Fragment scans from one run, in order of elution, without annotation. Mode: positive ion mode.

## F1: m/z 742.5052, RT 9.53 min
Main peaks (>25%): [742.504]
Other peaks (<25%): [87.045 / 115.076 / 117.094 / 184.075 / 337.108 / 387.245 / 389.257 / 447.296 / 563.383 / 621.423 / 679.466 / 720.001 / 737.511]

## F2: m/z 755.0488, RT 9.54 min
Main peaks (>25%): [115.077 / 117.091 / 184.076 / 186.126 / 337.110 / 387.238 / 389.253 / 445.282 / 447.297 / 505.341 / 563.386 / 621.423 / 679.472 / 737.502]

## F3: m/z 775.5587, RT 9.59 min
Main peaks (>25%): [115.077 / 117.092 / 157.106 / 157.124 / 175.135 / 186.127 / 233.177 / 389.253 / 447.298 / 505.338 / 563.386 / 621.427 / 679.470 / 737.511]

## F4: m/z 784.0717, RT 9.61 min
Main peaks (>25%): [115.076 / 117.092 / 157.106 / 157.123 / 175.135 / 184.076 / 186.126 / 389.253 / 447.296 / 505.340 / 563.384 / 621.423 / 679.465 / 737.511]

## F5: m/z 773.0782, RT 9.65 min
Main peaks (>25%): [115.077 / 117.092 / 157.107 / 157.123 / 175.135 / 233.177 / 389.255 / 447.298 / 505.339 / 563.383 / 621.421 / 679.469 / 737.510 / 771.529]

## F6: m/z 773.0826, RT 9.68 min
Main peaks (>25%): [99.081 / 115.076 / 117.092 / 175.135 / 233.177 / 389.257 / 447.297 / 505.340 / 563.380 / 621.425 / 679.466 / 737.512 / 771.524]
Other peaks (<25%): [157.123]

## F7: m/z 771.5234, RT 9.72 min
Main peaks (>25%): [771.526]
Other peaks (<25%): [87.045 / 99.081 / 115.076 / 117.093 / 175.134 / 184.076 / 445.283 / 447.296 / 505.344 / 563.384 / 621.429 / 679.472 / 737.514]

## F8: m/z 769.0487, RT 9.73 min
Main peaks (>25%): [87.045 / 99.081 / 115.075 / 117.091 / 157.123 / 175.134 / 184.074 / 200.123 / 233.173 / 337.113 / 417.245 / 563.382 / 737.514 / 748.521]

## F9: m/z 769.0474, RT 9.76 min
Main peaks (>25%): [87.045 / 115.077 / 157.125 / 175.135 / 184.073 / 200.119 / 233.180 / 337.105 / 389.257 / 475.295 / 649.414 / 737.513 / 748.524 / 749.019]

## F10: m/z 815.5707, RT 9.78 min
Main peaks (>25%): [815.569]
Other peaks (<25%): [117.092 / 175.134 / 184.076 / 186.126 / 215.147 / 233.177 / 389.253 / 447.297 / 505.340 / 563.381 / 621.424 / 679.465 / 737.511]

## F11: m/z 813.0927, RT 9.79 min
Main peaks (>25%): [99.081 / 117.092 / 157.125 / 175.134 / 186.128 / 233.177 / 389.255 / 447.298 / 505.339 / 563.385 / 621.430 / 679.471 / 737.504 / 795.551]

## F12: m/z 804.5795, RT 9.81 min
Main peaks (>25%): [115.076 / 117.092 / 157.124 / 175.134 / 186.126 / 233.177 / 389.255 / 447.297 / 505.339 / 563.382 / 621.424 / 679.465 / 737.507 / 802.896]

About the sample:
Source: Homo sapiens
Acquired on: maXis
Preparation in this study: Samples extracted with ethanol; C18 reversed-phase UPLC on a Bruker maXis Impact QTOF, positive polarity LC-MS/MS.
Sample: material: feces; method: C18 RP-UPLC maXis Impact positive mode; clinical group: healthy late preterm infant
